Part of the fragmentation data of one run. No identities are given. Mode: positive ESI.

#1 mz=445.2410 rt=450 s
177.033 | 3
179.071 | 10
259.039 | 9
315.103 | 11
333.114 | 7
343.171 | 3
389.178 | 16
390.181 | 3
443.343 | 100
445.242 | 34

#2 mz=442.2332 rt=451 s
177.032 | 15
179.071 | 64
180.994 | 37
259.039 | 58
287.109 | 14
315.103 | 72
333.113 | 45
343.171 | 19
371.167 | 16
389.178 | 100

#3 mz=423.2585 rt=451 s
134.986 | 11
152.998 | 50
162.982 | 36
180.993 | 100
181.996 | 5
199.004 | 16
237.056 | 4

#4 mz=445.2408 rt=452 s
179.071 | 4
259.039 | 3
315.103 | 4
333.114 | 2
389.178 | 6
443.343 | 100
445.241 | 11

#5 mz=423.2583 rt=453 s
89.062 | 5
133.088 | 3
134.986 | 10
152.997 | 53
154.001 | 2
162.982 | 38
180.993 | 100
181.997 | 4
199.003 | 16
237.056 | 4

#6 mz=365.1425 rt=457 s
98.976 | 8
105.037 | 6
159.003 | 8
177.012 | 11
207.056 | 4
243.096 | 4
251.092 | 5
362.243 | 6
362.739 | 9
365.142 | 100

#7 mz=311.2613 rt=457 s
105.036 | 31
149.062 | 100
173.136 | 3
311.264 | 15

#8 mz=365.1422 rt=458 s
98.979 | 5
105.036 | 5
158.999 | 6
207.057 | 6
215.025 | 6
243.104 | 9
362.741 | 10
363.244 | 5
365.143 | 100

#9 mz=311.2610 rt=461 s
105.035 | 46
109.102 | 3
123.083 | 3
149.062 | 100
311.260 | 28

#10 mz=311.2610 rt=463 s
69.071 | 5
105.035 | 40
121.104 | 4
149.062 | 100
197.014 | 5
215.027 | 5
303.190 | 4
311.261 | 25

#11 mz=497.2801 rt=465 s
89.062 | 5
133.087 | 13
177.115 | 3
285.065 | 3
395.211 | 5
441.217 | 15
442.214 | 4
494.574 | 9
495.342 | 4
497.281 | 100

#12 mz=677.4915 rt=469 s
337.110 | 33
338.114 | 5
365.142 | 63
366.146 | 12
367.140 | 1
631.397 | 1
675.455 | 2
677.491 | 100

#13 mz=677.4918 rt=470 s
337.111 | 43
338.114 | 7
365.142 | 80
366.146 | 17
675.461 | 2
677.492 | 100

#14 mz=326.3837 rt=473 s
95.086 | 1
184.209 | 2
186.225 | 19
187.227 | 3
197.017 | 1
215.021 | 1
326.383 | 100

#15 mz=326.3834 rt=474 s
149.063 | 1
184.208 | 3
186.224 | 20
187.227 | 2
197.016 | 1
326.384 | 100

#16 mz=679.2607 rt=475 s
337.110 | 55
338.113 | 8
365.141 | 100
366.147 | 21
367.151 | 3
677.491 | 46

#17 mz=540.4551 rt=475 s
89.062 | 79
111.123 | 16
133.088 | 100
135.118 | 15
175.140 | 15
177.114 | 60
327.204 | 24
389.263 | 14
505.346 | 19
537.385 | 23

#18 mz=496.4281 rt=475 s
89.063 | 42
133.089 | 65
134.092 | 15
154.084 | 23
177.115 | 45
283.178 | 28
439.204 | 19
479.396 | 15
493.349 | 39
494.573 | 100

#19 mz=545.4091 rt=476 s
117.093 | 3
191.180 | 2
233.080 | 2
313.200 | 2
337.109 | 14
338.110 | 5
389.254 | 2
447.303 | 2
543.384 | 2
545.411 | 100

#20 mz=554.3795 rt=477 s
89.064 | 2
133.088 | 3
551.375 | 5
551.645 | 2
551.868 | 3
552.397 | 4
554.382 | 100

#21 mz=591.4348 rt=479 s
411.368 | 100
412.372 | 33
413.374 | 6
429.378 | 4
589.437 | 40
591.440 | 4

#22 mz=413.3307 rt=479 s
95.088 | 3
109.103 | 4
149.064 | 4
313.210 | 3
331.220 | 4
393.352 | 4
410.474 | 3
411.328 | 5
411.367 | 11
413.331 | 100

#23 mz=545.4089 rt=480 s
133.090 | 1
313.203 | 1
331.221 | 1
337.110 | 8
338.114 | 1
383.297 | 2
447.295 | 1
543.332 | 1
543.395 | 1
545.411 | 100

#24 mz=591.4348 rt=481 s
411.368 | 100
412.372 | 30
413.376 | 5
429.378 | 5
589.438 | 13

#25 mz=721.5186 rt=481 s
89.061 | 1
124.081 | 1
184.075 | 2
337.112 | 3
411.370 | 1
718.456 | 1
719.369 | 1
719.465 | 2
721.517 | 100

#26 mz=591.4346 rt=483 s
411.368 | 100
412.372 | 31
413.372 | 4
429.382 | 3
589.437 | 30
591.441 | 3

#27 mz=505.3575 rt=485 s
109.105 | 2
337.166 | 3
502.388 | 20
503.339 | 3
503.385 | 5
505.355 | 100

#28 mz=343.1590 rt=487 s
105.035 | 100
106.038 | 7
163.078 | 98
164.082 | 11
215.027 | 3

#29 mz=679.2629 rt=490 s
184.077 | 6
337.109 | 49
338.114 | 8
365.142 | 100
366.146 | 21
367.150 | 2

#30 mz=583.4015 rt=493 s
125.097 | 3
180.989 | 5
235.001 | 4
244.984 | 4
262.997 | 10
264.000 | 4
447.301 | 4
483.374 | 4
558.026 | 4
583.403 | 100

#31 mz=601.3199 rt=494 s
179.070 | 13
259.037 | 15
315.101 | 37
316.104 | 6
471.183 | 9
499.249 | 10
501.263 | 5
527.246 | 16
545.256 | 17
601.320 | 100

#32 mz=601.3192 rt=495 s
179.070 | 13
259.038 | 16
315.101 | 41
316.105 | 5
471.182 | 9
499.249 | 12
527.245 | 17
545.256 | 17
546.260 | 5
601.319 | 100

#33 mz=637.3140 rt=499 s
147.118 | 8
337.028 | 29
393.091 | 39
394.095 | 6
469.124 | 7
525.187 | 33
526.191 | 10
581.250 | 100
582.254 | 33
637.313 | 37

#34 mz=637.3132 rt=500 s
147.118 | 8
337.027 | 33
338.034 | 5
393.091 | 43
469.125 | 6
525.186 | 35
526.189 | 8
581.250 | 100
582.252 | 32
637.311 | 38

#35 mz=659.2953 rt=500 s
177.114 | 4
337.108 | 4
657.459 | 25
659.298 | 100

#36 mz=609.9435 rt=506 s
117.092 | 100
133.086 | 35
175.135 | 34
215.131 | 40
233.177 | 42
331.218 | 43
389.254 | 48
505.339 | 36
551.332 | 35
607.418 | 75

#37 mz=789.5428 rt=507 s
184.077 | 17
309.284 | 5
310.285 | 4
337.109 | 3
365.141 | 5
445.236 | 2
475.330 | 2
551.329 | 3
787.522 | 2
789.544 | 100

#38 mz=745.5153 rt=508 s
133.087 | 1
184.076 | 6
309.283 | 3
310.284 | 2
311.284 | 1
337.108 | 1
365.146 | 1
433.336 | 1
743.486 | 1
745.516 | 100

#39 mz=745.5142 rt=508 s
89.062 | 1
184.075 | 6
185.075 | 1
309.285 | 2
310.288 | 3
311.293 | 1
337.111 | 1
743.487 | 1
745.516 | 100

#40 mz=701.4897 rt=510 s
184.075 | 2
309.288 | 1
310.287 | 2
365.141 | 2
409.280 | 1
439.386 | 2
698.467 | 1
699.414 | 1
699.474 | 2
701.489 | 100

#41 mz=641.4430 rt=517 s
117.092 | 3
175.135 | 2
186.126 | 2
325.201 | 3
337.106 | 2
389.259 | 3
447.294 | 2
505.337 | 2
563.389 | 2
641.444 | 100

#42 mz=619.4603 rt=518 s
331.957 | 9
393.975 | 18
413.980 | 12
415.976 | 13
455.992 | 15
475.999 | 20
477.994 | 36
540.012 | 100
541.015 | 7
558.022 | 32

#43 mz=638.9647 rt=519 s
115.078 | 74
117.093 | 89
186.125 | 77
325.202 | 92
331.213 | 73
389.259 | 100
447.297 | 83
505.334 | 96
563.386 | 87
637.440 | 99

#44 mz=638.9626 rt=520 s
115.075 | 48
117.094 | 87
325.199 | 93
337.109 | 100
389.254 | 44
447.299 | 42
505.339 | 50
621.425 | 47
635.441 | 41
637.436 | 51

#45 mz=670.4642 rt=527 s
117.091 | 3
175.135 | 3
186.126 | 2
325.203 | 3
365.146 | 3
447.297 | 3
667.448 | 3
667.513 | 4
668.461 | 3
670.464 | 100

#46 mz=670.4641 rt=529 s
117.093 | 3
157.105 | 2
175.133 | 2
313.199 | 2
389.257 | 2
447.298 | 3
505.339 | 2
621.423 | 2
667.524 | 2
670.464 | 100

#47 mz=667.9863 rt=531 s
117.092 | 100
157.108 | 47
175.135 | 72
186.127 | 38
233.176 | 28
389.256 | 62
447.298 | 73
505.341 | 51
563.380 | 28
621.423 | 42

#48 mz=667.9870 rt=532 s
115.078 | 45
117.091 | 92
157.123 | 54
175.134 | 100
331.210 | 50
389.254 | 48
447.298 | 72
505.339 | 50
563.384 | 66
621.422 | 45

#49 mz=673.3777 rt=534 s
337.110 | 4
365.135 | 3
407.209 | 10
669.458 | 3
669.961 | 21
670.463 | 100
670.964 | 71
671.466 | 35
673.378 | 15

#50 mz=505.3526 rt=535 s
365.141 | 4
460.335 | 6
461.336 | 10
503.360 | 7
505.355 | 100

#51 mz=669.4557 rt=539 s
117.092 | 5
169.014 | 12
197.011 | 9
337.104 | 5
365.139 | 8
417.221 | 6
666.507 | 7
666.756 | 5
667.498 | 7
669.456 | 100

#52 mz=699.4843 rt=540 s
117.092 | 4
175.135 | 4
184.075 | 10
186.125 | 4
233.178 | 3
447.298 | 3
505.343 | 3
563.378 | 3
621.426 | 2
699.485 | 100

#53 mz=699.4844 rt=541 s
117.092 | 4
175.134 | 3
184.075 | 10
233.175 | 2
389.253 | 4
447.294 | 4
505.338 | 2
621.417 | 2
679.469 | 2
699.485 | 100

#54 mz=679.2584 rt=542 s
99.082 | 2
108.087 | 3
115.075 | 3
117.092 | 5
175.135 | 3
337.107 | 51
338.111 | 9
365.139 | 100
366.142 | 23
367.143 | 3

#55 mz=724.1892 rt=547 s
117.092 | 95
175.135 | 79
380.255 | 73
409.270 | 76
438.291 | 93
467.316 | 83
496.332 | 80
505.340 | 87
563.382 | 100
679.467 | 82

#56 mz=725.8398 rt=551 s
117.092 | 17
175.135 | 10
389.256 | 10
409.269 | 10
447.298 | 15
496.333 | 7
505.339 | 8
621.423 | 11
679.469 | 8
725.840 | 100

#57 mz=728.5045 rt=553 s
175.134 | 4
447.297 | 5
505.340 | 4
563.383 | 4
725.505 | 35
725.840 | 35
726.176 | 26
726.509 | 14
726.845 | 5
728.506 | 100

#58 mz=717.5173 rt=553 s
117.092 | 100
175.135 | 75
233.177 | 45
389.255 | 75
409.271 | 44
447.298 | 80
467.315 | 45
505.341 | 85
563.382 | 65
621.425 | 69

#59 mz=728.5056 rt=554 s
117.092 | 3
175.134 | 3
447.294 | 5
505.338 | 3
725.506 | 23
725.840 | 29
726.174 | 20
726.508 | 12
726.844 | 4
728.506 | 100

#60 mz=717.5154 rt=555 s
117.092 | 100
157.123 | 46
175.135 | 93
233.178 | 55
389.254 | 95
447.297 | 90
505.339 | 90
563.382 | 78
621.425 | 68
679.467 | 44

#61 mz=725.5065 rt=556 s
117.092 | 23
175.134 | 20
233.177 | 14
389.254 | 21
447.296 | 26
505.340 | 19
563.382 | 17
621.423 | 14
679.463 | 15
725.506 | 100

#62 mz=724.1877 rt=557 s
117.092 | 99
175.135 | 72
186.127 | 45
389.254 | 77
438.293 | 49
447.297 | 100
505.339 | 74
563.385 | 80
621.425 | 73
679.470 | 65

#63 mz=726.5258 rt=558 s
115.076 | 59
117.092 | 85
175.134 | 64
389.252 | 71
438.293 | 79
447.297 | 100
467.315 | 72
505.340 | 75
621.422 | 68
679.467 | 68

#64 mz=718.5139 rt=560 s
115.076 | 71
117.092 | 91
175.136 | 75
389.254 | 84
409.270 | 77
438.292 | 73
447.297 | 100
467.314 | 89
505.339 | 94
563.381 | 76

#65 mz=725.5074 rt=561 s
117.092 | 8
389.253 | 7
409.269 | 9
438.293 | 10
447.295 | 10
467.314 | 8
505.339 | 7
679.467 | 10
723.397 | 16
725.505 | 100

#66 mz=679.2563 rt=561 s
337.108 | 49
338.110 | 8
365.139 | 100
366.143 | 24
367.143 | 3
677.474 | 2

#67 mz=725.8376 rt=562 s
117.092 | 7
380.252 | 7
409.272 | 6
438.293 | 8
447.298 | 6
467.315 | 7
505.339 | 6
525.357 | 6
621.422 | 5
725.838 | 100

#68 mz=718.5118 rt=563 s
117.092 | 77
175.135 | 90
380.248 | 64
389.254 | 82
409.272 | 99
438.293 | 90
447.297 | 100
467.313 | 80
496.336 | 72
525.356 | 65

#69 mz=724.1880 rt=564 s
117.092 | 100
389.252 | 96
409.274 | 80
438.297 | 99
447.297 | 87
467.315 | 96
496.332 | 69
525.355 | 90
621.423 | 72
679.466 | 83

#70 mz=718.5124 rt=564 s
117.091 | 84
389.253 | 71
409.272 | 64
438.292 | 99
447.298 | 100
467.313 | 84
496.335 | 63
505.339 | 57
621.423 | 62
679.466 | 52

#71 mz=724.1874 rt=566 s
117.092 | 72
380.248 | 66
389.255 | 76
438.293 | 90
447.297 | 94
467.316 | 83
496.333 | 67
505.339 | 77
621.420 | 62
679.465 | 100

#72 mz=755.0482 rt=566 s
117.092 | 87
157.106 | 51
175.134 | 77
389.254 | 85
447.297 | 91
505.339 | 100
563.381 | 87
621.424 | 64
679.465 | 68
737.506 | 53

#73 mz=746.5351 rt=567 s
117.091 | 100
175.134 | 79
184.075 | 41
233.176 | 42
389.253 | 88
447.297 | 85
505.338 | 72
563.382 | 58
621.423 | 60
679.464 | 43

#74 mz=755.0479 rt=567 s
117.092 | 94
175.134 | 79
186.125 | 59
233.178 | 54
389.254 | 74
447.297 | 100
505.339 | 98
563.383 | 85
621.423 | 73
679.466 | 68

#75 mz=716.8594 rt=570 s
117.092 | 64
175.135 | 69
380.251 | 59
389.253 | 66
409.269 | 86
438.291 | 100
447.296 | 83
467.314 | 80
496.336 | 87
505.341 | 77

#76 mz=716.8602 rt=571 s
117.092 | 79
175.134 | 79
380.249 | 64
389.254 | 59
409.270 | 97
438.293 | 90
447.296 | 83
467.315 | 100
496.334 | 72
505.340 | 84

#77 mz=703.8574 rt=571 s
87.046 | 15
99.081 | 16
108.087 | 13
115.076 | 19
117.091 | 43
157.125 | 14
175.134 | 20
184.074 | 25
233.178 | 11
365.138 | 100

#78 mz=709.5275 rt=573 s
108.086 | 24
115.077 | 14
117.092 | 28
157.123 | 12
166.129 | 14
175.134 | 20
233.177 | 15
365.139 | 100
366.141 | 25
447.295 | 11

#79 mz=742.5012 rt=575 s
87.044 | 6
157.126 | 3
175.135 | 3
184.076 | 9
417.249 | 3
563.383 | 4
603.543 | 3
679.461 | 3
737.501 | 2
742.501 | 100

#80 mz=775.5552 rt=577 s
117.092 | 100
175.135 | 67
233.176 | 45
389.254 | 56
447.296 | 84
505.338 | 71
563.380 | 68
621.423 | 53
679.467 | 47
737.509 | 40

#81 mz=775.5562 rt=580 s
115.076 | 54
117.092 | 87
175.134 | 85
233.177 | 49
389.254 | 63
447.296 | 100
505.338 | 77
563.381 | 67
621.425 | 67
679.468 | 57

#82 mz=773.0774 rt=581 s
117.092 | 99
175.135 | 89
233.176 | 58
389.255 | 83
447.296 | 100
505.339 | 94
563.380 | 75
621.422 | 75
679.470 | 55
771.521 | 67

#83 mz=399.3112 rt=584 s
115.964 | 24
117.960 | 6
133.975 | 5
379.316 | 5
396.456 | 10
397.303 | 7
397.460 | 6
399.309 | 100

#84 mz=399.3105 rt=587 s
115.966 | 7
117.962 | 11
149.985 | 4
379.313 | 4
396.461 | 11
397.463 | 7
399.312 | 100

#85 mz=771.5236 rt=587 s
87.045 | 6
115.077 | 4
117.089 | 3
184.075 | 7
337.106 | 4
621.430 | 3
679.464 | 4
737.495 | 4
769.527 | 3
771.523 | 100

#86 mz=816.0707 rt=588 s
117.092 | 4
175.134 | 3
389.253 | 4
447.297 | 7
505.340 | 5
563.379 | 4
621.423 | 6
679.467 | 4
814.558 | 5
816.070 | 100

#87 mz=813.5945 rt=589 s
117.091 | 87
175.134 | 95
233.177 | 56
389.253 | 86
447.296 | 100
505.338 | 89
563.381 | 65
621.423 | 70
679.466 | 67
737.512 | 59

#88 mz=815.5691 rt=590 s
117.092 | 4
186.124 | 4
389.254 | 4
447.296 | 5
505.340 | 5
563.380 | 5
621.421 | 4
679.467 | 4
737.511 | 3
815.568 | 100

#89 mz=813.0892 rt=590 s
117.092 | 90
175.134 | 64
186.126 | 61
233.176 | 59
389.254 | 65
447.296 | 96
505.339 | 100
563.380 | 94
621.422 | 84
679.465 | 67

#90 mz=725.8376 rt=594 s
115.076 | 6
117.092 | 11
157.121 | 7
175.134 | 15
409.271 | 8
438.291 | 10
447.294 | 10
467.314 | 10
505.338 | 7
725.839 | 100

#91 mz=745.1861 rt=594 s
175.136 | 5
409.274 | 5
438.290 | 10
447.293 | 8
467.312 | 10
467.815 | 5
496.330 | 6
525.356 | 7
737.503 | 5
745.186 | 100

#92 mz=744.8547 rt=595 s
117.092 | 8
409.272 | 13
438.290 | 11
447.296 | 9
467.308 | 11
496.334 | 9
505.339 | 9
525.358 | 11
737.503 | 8
744.850 | 100

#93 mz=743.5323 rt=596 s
175.135 | 56
380.251 | 61
409.271 | 68
438.291 | 80
447.299 | 59
467.314 | 100
505.341 | 84
621.419 | 58
679.468 | 58
737.510 | 80

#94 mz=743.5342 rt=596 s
117.092 | 69
175.135 | 79
380.249 | 64
409.270 | 76
438.293 | 96
447.298 | 82
467.312 | 100
496.337 | 66
525.352 | 62
737.510 | 68

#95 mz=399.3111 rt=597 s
115.965 | 10
117.959 | 5
247.938 | 4
396.458 | 9
399.311 | 100

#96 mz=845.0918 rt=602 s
117.091 | 4
186.126 | 4
389.254 | 5
447.293 | 7
505.340 | 5
563.377 | 4
621.422 | 5
679.464 | 5
843.580 | 11
845.090 | 100

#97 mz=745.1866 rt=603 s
389.254 | 7
409.271 | 7
438.293 | 8
447.296 | 7
467.314 | 8
496.334 | 8
525.355 | 7
679.464 | 7
737.508 | 8
745.187 | 100

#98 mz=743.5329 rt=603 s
117.091 | 82
389.254 | 65
409.268 | 65
438.290 | 74
447.298 | 70
467.316 | 92
496.334 | 100
505.338 | 77
525.356 | 85
737.505 | 74

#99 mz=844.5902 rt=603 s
117.091 | 5
389.252 | 6
447.296 | 5
505.337 | 6
563.381 | 5
621.421 | 6
679.465 | 5
737.508 | 5
795.551 | 4
844.587 | 100

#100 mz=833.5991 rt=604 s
115.076 | 51
117.092 | 100
175.135 | 86
233.176 | 53
389.254 | 48
447.295 | 80
505.338 | 62
563.380 | 59
621.422 | 54
679.467 | 46

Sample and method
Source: Homo sapiens
Acquired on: maXis
Preparation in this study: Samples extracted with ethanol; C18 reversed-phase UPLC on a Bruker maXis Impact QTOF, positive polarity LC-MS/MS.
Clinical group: healthy late preterm infant
Method: C18 RP-UPLC maXis Impact positive mode
Material: oral cavity swab
